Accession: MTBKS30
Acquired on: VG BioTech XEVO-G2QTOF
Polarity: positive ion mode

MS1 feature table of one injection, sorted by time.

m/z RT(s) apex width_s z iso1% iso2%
480.162 89 1.5e2 6 - - -
382.017 89 5.4e2 12 - - -
335.948 89 2.9e2 7 - - -
130.017 89 1.6e2 7 - - -
393.991 90 6.5e2 7 - - -
426.013 90 4.8e2 12 - - -
247.105 90 4.7e2 6 - - -
201.960 90 2.9e2 4 - - -
228.084 90 2.4e2 10 - - -
664.131 90 2.0e2 16 - - -
391.985 90 1.4e2 7 - - -
175.024 91 6.0e2 8 - - -
438.979 91 5.8e2 5 - - -
291.952 91 4.8e2 8 - - -
428.033 91 1.7e2 8 - - -
298.099 91 1.7e2 6 - - -
170.081 91 1.7e2 9 - - -
510.043 91 1.4e2 5 - - -
174.048 92 5.5e2 14 - - -
407.026 92 3.1e2 7 - - -
291.959 92 2.2e2 12 - - -
146.079 92 1.9e2 10 - - -
409.023 92 1.5e2 9 - - -
201.951 92 1.4e2 8 - - -
114.053 94 5.1e2 5 - - -
262.098 94 4.4e2 4 - - -
335.938 94 3.6e2 11 - - -
202.955 94 3.6e2 7 - - -
144.138 94 2.7e2 9 - - -
233.981 94 2.7e2 16 - - -
120.065 94 2.4e2 20 - - -
161.110 94 1.6e2 10 - - -
664.118 95 3.6e2 10 1 41 -
123.054 95 2.3e2 6 - - -
162.078 95 2.1e2 4 - - -
241.158 95 1.7e2 5 - - -
130.049 96 6.0e2 17 - - -
664.105 96 3.0e2 8 - - -
428.045 96 2.0e2 4 - - -
144.064 96 1.5e2 9 - - -
189.041 97 1.7e2 8 - - -
96.964 97 1.7e2 7 - - -
189.095 97 2.2e2 6 - - -
156.972 97 1.4e2 7 - - -
524.060 98 2.2e2 5 - - -
143.959 98 2.1e2 7 - - -
142.085 98 1.9e2 8 - - -
233.985 98 1.7e2 4 - - -
263.957 98 2.7e2 8 - - -
332.562 98 2.5e2 9 - - -
176.091 98 2.2e2 12 - - -
129.055 98 1.7e2 4 - - -
428.036 99 2.4e2 5 - - -
291.955 99 2.1e2 6 - - -
204.028 99 1.3e2 4 - - -
130.966 99 4.8e2 5 - - -
120.068 99 2.0e2 2 - - -
202.950 100 3.9e2 8 - - -
141.958 100 5.8e2 10 - - -
136.074 101 2.6e2 7 - - -
128.953 101 2.2e2 7 - - -
186.958 101 1.5e2 6 - - -
123.057 101 1.5e2 4 - - -
157.009 103 1.8e2 5 - - -
183.083 103 1.8e2 6 - - -
130.007 104 2.6e2 11 - - -
159.027 104 2.6e2 6 - - -
204.036 104 1.9e2 6 - - -
190.070 104 2.9e2 6 - - -
113.963 104 2.3e2 7 - - -
664.118 104 2.2e2 2 - - -
381.208 104 2.0e2 4 - - -
332.133 105 5.9e2 3 - - -
82.029 105 3.2e2 3 - - -
148.060 105 3.0e2 4 - - -
123.043 105 1.6e2 7 - - -
262.090 105 3.4e2 5 - - -
147.044 105 2.3e2 4 - - -
159.033 105 2.1e2 4 - - -
157.050 105 1.7e2 14 - - -
219.051 106 3.7e2 7 - - -
241.152 106 3.1e2 5 - - -
202.953 106 2.6e2 5 - - -
205.037 106 1.8e2 6 - - -
245.084 106 1.8e2 5 - - -
188.051 106 1.6e2 9 - - -
206.012 106 1.6e2 11 - - -
425.150 106 1.6e2 6 - - -
136.076 107 7.9e2 7 - - -
426.157 107 7.5e2 7 - - -
221.090 107 6.4e2 8 - - -
563.248 107 6.1e2 3 - - -
222.044 107 4.4e2 4 - - -
176.089 107 2.5e2 7 - - -
426.176 107 2.4e2 6 - - -
157.997 107 2.2e2 5 - - -
279.031 107 2.2e2 4 - - -
188.996 107 1.8e2 4 - - -
289.974 107 1.6e2 8 - - -
204.030 107 1.6e2 6 - - -
231.070 108 4.0e2 7 - - -
229.157 108 4.0e2 11 - - -
142.049 108 2.8e2 7 - - -
166.070 108 2.7e2 8 - - -
228.130 108 2.3e2 7 - - -
399.177 108 2.3e2 5 - - -
173.124 108 1.3e2 11 - - -
401.192 109 6.8e2 8 - - -
188.065 109 6.3e2 6 - - -
374.144 109 4.2e2 4 - - -
93.071 109 4.2e2 5 - - -
244.088 109 3.8e2 5 - - -
219.048 109 3.1e2 10 - - -
406.129 109 2.2e2 7 - - -
103.055 109 2.1e2 5 - - -
199.047 109 1.6e2 6 - - -
462.651 109 1.5e2 5 - - -
563.241 111 6.9e2 3 1 27 -
307.083 111 6.5e2 7 - - -
415.205 111 4.6e2 4 - - -
156.040 111 3.2e2 8 - - -
498.193 111 2.5e2 8 - - -
102.012 111 1.8e2 10 - - -
325.120 111 1.5e2 8 - - -
352.143 111 2.1e2 5 - - -
195.113 111 2.0e2 4 - - -
158.004 112 6.2e2 22 - - -
198.146 112 2.4e2 6 - - -
167.071 112 2.4e2 5 - - -
146.165 112 2.1e2 10 - - -
237.085 113 3.0e2 4 - - -
145.049 113 2.9e2 9 - - -
181.051 113 2.6e2 9 - - -
307.587 113 1.7e2 7 - - -
128.950 114 3.5e2 17 - - -
136.063 114 2.1e2 6 - - -
188.125 114 1.8e2 5 - - -
98.060 114 1.4e2 6 - - -
204.085 114 4.3e2 6 - - -
137.044 114 1.6e2 5 - - -
189.038 115 8.3e2 5 - - -
171.028 115 6.7e2 5 - - -
276.110 115 5.6e2 4 - - -
83.012 115 3.6e2 3 - - -
200.164 115 3.2e2 5 - - -
437.055 115 2.1e2 5 - - -
148.063 115 1.3e2 10 - - -
422.014 116 4.3e2 6 - - -
466.002 116 3.0e2 4 - - -
305.968 116 2.5e2 5 - - -
256.999 116 1.8e2 5 - - -
98.982 116 1.7e2 7 - - -
84.047 116 1.5e2 6 - - -
96.959 116 1.4e2 3 - - -
202.181 116 5.8e2 5 - - -
200.126 116 3.9e2 5 - - -
391.128 116 2.5e2 7 - - -
277.011 116 2.0e2 4 - - -
174.052 116 1.9e2 6 - - -
139.039 116 1.8e2 9 - - -
115.040 116 1.7e2 7 - - -
140.107 116 1.7e2 4 - - -
277.595 116 1.5e2 7 - - -
229.154 117 4.6e2 4 - - -
308.097 117 1.7e2 12 - - -
637.222 117 1.4e2 8 - - -
462.646 118 5.7e2 6 2 65 -
202.951 118 4.8e2 18 - - -
300.111 118 1.5e2 4 - - -
138.055 119 3.3e2 8 - - -
148.059 119 2.0e2 8 - - -
261.140 119 1.4e2 4 - - -
349.096 119 1.4e2 4 - - -
620.237 119 1.3e2 6 - - -
176.097 119 1.5e2 6 - - -
142.085 119 1.4e2 4 - - -
197.082 120 4.7e2 5 - - -
256.158 120 3.6e2 6 - - -
183.069 120 3.3e2 5 - - -
170.082 120 3.2e2 6 - - -
129.055 120 2.4e2 3 - - -
180.088 120 7.5e2 3 - - -
157.049 120 1.4e2 9 - - -
150.054 120 4.8e2 4 - - -
163.036 120 2.4e2 5 - - -
169.096 120 2.3e2 4 - - -
131.070 120 2.1e2 3 - - -
195.068 120 1.9e2 6 - - -
114.053 120 1.6e2 3 - - -
184.990 120 1.4e2 10 - - -
144.101 121 4.2e2 3 - - -
176.091 121 2.8e2 5 - - -
193.072 121 1.8e2 7 - - -
138.999 121 1.6e2 3 - - -
147.030 121 1.4e2 6 - - -
211.058 121 3.9e2 6 - - -
163.039 121 3.7e2 6 - - -
113.965 121 2.2e2 6 - - -
605.227 121 2.2e2 4 - - -
182.986 121 1.9e2 9 - - -
144.136 121 1.8e2 4 - - -
204.035 121 1.5e2 4 - - -
212.091 122 5.9e2 2 - - -
166.086 122 4.2e2 9 - - -
186.122 122 2.0e2 3 - - -
153.053 122 1.6e2 3 - - -
208.064 122 1.6e2 3 - - -
371.143 123 4.3e2 3 1 36 -
150.128 123 3.0e2 4 - - -
110.019 123 2.4e2 3 - - -
181.096 123 2.4e2 5 - - -
222.096 123 2.2e2 4 - - -
144.063 123 1.8e2 7 - - -
195.064 123 1.6e2 4 - - -
144.140 123 3.1e2 2 - - -
353.133 123 2.7e2 3 - - -
147.066 123 1.5e2 2 - - -
237.086 123 3.1e2 5 - - -
230.105 123 3.0e2 2 - - -
160.134 123 2.4e2 2 - - -
120.081 123 2.0e2 10 - - -
371.149 124 5.7e2 4 - - -
183.113 124 2.9e2 6 - - -
125.064 124 2.9e2 5 - - -
101.022 124 2.7e2 2 - - -
145.050 124 2.5e2 6 - - -
132.098 124 1.9e2 5 - - -
400.144 124 1.5e2 1 - - -
383.144 124 4.2e2 3 - - -
166.088 124 2.9e2 4 - - -
181.099 124 2.9e2 2 - - -
605.234 124 2.8e2 2 - - -
432.219 124 2.7e2 4 - - -
246.094 124 1.7e2 5 - - -
553.182 124 1.5e2 2 - - -
209.093 124 3.9e2 6 - - -
119.033 124 3.7e2 4 - - -
318.045 124 1.8e2 3 - - -
153.041 124 1.5e2 3 - - -
206.105 125 3.0e2 3 - - -
195.113 125 2.5e2 2 - - -
221.091 125 1.8e2 2 - - -
125.026 125 1.4e2 4 - - -
189.038 125 1.4e2 2 - - -
413.188 125 2.5e2 3 - - -
127.039 125 2.3e2 3 - - -
98.985 125 2.2e2 4 - - -
552.190 125 1.5e2 4 - - -
138.090 125 1.4e2 4 - - -
181.050 125 7.2e2 5 - - -
237.084 125 4.4e2 3 - - -
538.133 125 2.1e2 2 - - -
232.094 125 2.0e2 3 - - -
186.954 125 1.8e2 3 - - -
85.028 125 1.4e2 4 - - -
130.966 126 4.3e2 20 - - -
180.104 126 3.8e2 4 - - -
171.994 126 1.8e2 5 - - -
413.195 126 1.8e2 2 - - -
182.984 126 1.4e2 3 - - -
238.106 126 3.2e2 3 - - -
184.060 126 2.6e2 5 - - -
111.020 126 2.4e2 3 - - -
342.142 127 6.7e2 3 1 25 -
153.054 127 3.5e2 5 - - -
150.089 127 1.4e2 4 - - -
129.022 127 1.4e2 4 - - -
130.051 127 1.3e2 5 - - -
180.101 128 3.7e2 5 - - -
454.647 128 1.9e2 4 - - -
288.105 128 3.3e2 4 - - -
182.116 128 2.9e2 5 - - -
71.086 128 2.2e2 2 - - -
460.216 129 1.4e2 2 - - -
352.232 129 2.8e2 4 - - -
263.094 129 2.2e2 4 - - -
89.115 129 3.2e2 5 - - -
273.188 129 1.4e2 1 - - -
380.229 129 2.4e2 2 - - -
190.106 129 2.1e2 2 - - -
351.216 129 2.0e2 2 - - -
184.133 129 1.5e2 1 - - -
190.109 130 2.7e2 3 - - -
281.108 130 1.6e2 2 - - -
355.104 130 2.4e2 2 - - -
413.199 130 2.3e2 1 - - -
139.005 130 1.5e2 2 - - -
354.251 130 1.5e2 4 - - -
263.100 130 2.7e2 3 - - -
163.038 130 5.2e2 3 - - -
145.050 130 2.0e2 2 - - -
380.221 131 2.4e2 1 - - -
130.047 131 1.4e2 1 - - -
217.034 131 1.4e2 2 - - -
244.084 131 1.4e2 2 - - -
370.247 131 5.0e2 3 - - -
125.066 131 2.0e2 4 - - -
129.052 131 1.5e2 2 - - -
286.131 131 2.3e2 2 - - -
443.163 131 1.9e2 2 - - -
454.138 131 1.8e2 4 - - -
259.130 131 1.6e2 2 - - -
250.128 131 1.5e2 2 - - -
143.037 132 2.8e2 10 - - -
186.958 132 2.4e2 10 - - -
157.045 132 1.3e2 3 - - -
193.074 132 2.4e2 3 - - -
157.049 132 2.2e2 6 - - -
646.248 132 2.4e2 5 - - -
193.071 132 2.0e2 4 - - -
363.636 132 1.4e2 3 - - -
247.128 133 5.6e2 3 - - -
400.146 133 4.0e2 3 - - -
158.004 133 2.8e2 8 - - -
116.069 133 1.6e2 4 - - -
106.065 133 2.3e2 3 - - -
128.106 133 2.1e2 12 - - -
662.229 133 1.8e2 5 - - -
139.001 133 1.4e2 4 - - -
84.044 134 6.3e2 5 - - -
190.146 134 1.6e2 4 - - -
158.080 134 6.2e2 5 - - -
149.930 134 1.6e2 7 - - -
304.101 135 4.8e2 4 - - -
182.988 135 1.5e2 5 - - -
130.007 135 2.4e2 7 - - -
186.951 135 1.7e2 6 - - -
98.983 135 1.5e2 15 - - -
141.053 135 1.4e2 9 - - -
149.057 137 3.4e2 5 - - -
127.039 137 2.3e2 4 - - -
526.168 137 1.8e2 4 - - -
131.049 137 5.7e2 4 - - -
209.092 137 5.6e2 3 - - -
183.067 137 3.8e2 7 - - -
193.068 137 1.4e2 6 - - -
184.068 137 1.3e2 5 - - -
121.064 138 4.2e2 7 - - -
138.093 138 3.3e2 5 - - -
146.166 138 3.0e2 4 - - -
192.065 138 2.8e2 7 - - -
542.232 138 2.4e2 3 - - -
167.072 138 1.6e2 4 - - -
142.085 138 1.6e2 5 - - -
142.121 138 1.4e2 4 - - -
163.039 138 6.3e2 8 - - -
150.091 138 4.6e2 5 - - -
146.060 138 1.8e2 4 - - -
111.044 138 1.4e2 7 - - -
308.199 138 7.4e2 7 1 25 -
454.645 138 6.7e2 7 2 45 -
237.087 138 5.1e2 6 - - -
542.218 139 4.0e2 5 - - -
182.116 139 3.4e2 4 - - -
602.215 139 1.8e2 5 - - -
603.219 140 6.9e2 4 1 34 -
302.107 140 3.4e2 3 2 39 -
128.949 140 3.0e2 8 - - -
517.148 140 2.0e2 3 - - -
137.056 140 1.8e2 6 - - -
145.083 140 1.6e2 7 - - -
306.183 140 1.5e2 5 - - -
130.048 140 2.4e2 6 - - -
292.193 140 2.2e2 4 - - -
147.042 140 1.9e2 8 - - -
153.137 140 1.5e2 4 - - -
306.178 140 1.4e2 6 - - -
165.053 141 4.4e2 6 - - -
121.067 141 3.0e2 3 - - -
198.075 141 1.5e2 2 - - -
646.243 141 1.4e2 3 - - -
251.141 141 4.8e2 4 - - -
415.101 141 3.7e2 5 - - -
292.206 141 2.6e2 4 - - -
169.977 141 2.5e2 9 - - -
374.197 141 1.7e2 7 - - -
227.103 141 7.8e2 4 - - -
292.201 141 3.5e2 6 - - -
455.145 141 3.1e2 5 - - -
302.113 141 2.8e2 2 - - -
182.983 141 2.6e2 8 - - -
301.105 141 1.8e2 11 - - -
199.989 141 1.6e2 4 - - -
678.269 141 1.6e2 2 - - -
278.606 142 2.8e2 7 - - -
454.136 142 2.3e2 5 - - -
116.071 142 1.8e2 2 - - -
198.088 142 1.5e2 2 - - -
514.196 142 3.9e2 2 - - -
137.059 142 2.1e2 8 - - -
141.958 143 3.6e2 21 - - -
334.182 143 2.7e2 3 - - -
334.179 143 3.5e2 6 - - -
400.150 143 2.4e2 3 - - -
389.661 143 1.4e2 6 - - -
280.144 143 2.8e2 6 - - -
706.175 143 2.2e2 6 - - -
113.059 145 5.9e2 3 - - -
331.076 145 5.8e2 3 - - -
169.048 145 5.3e2 4 - - -
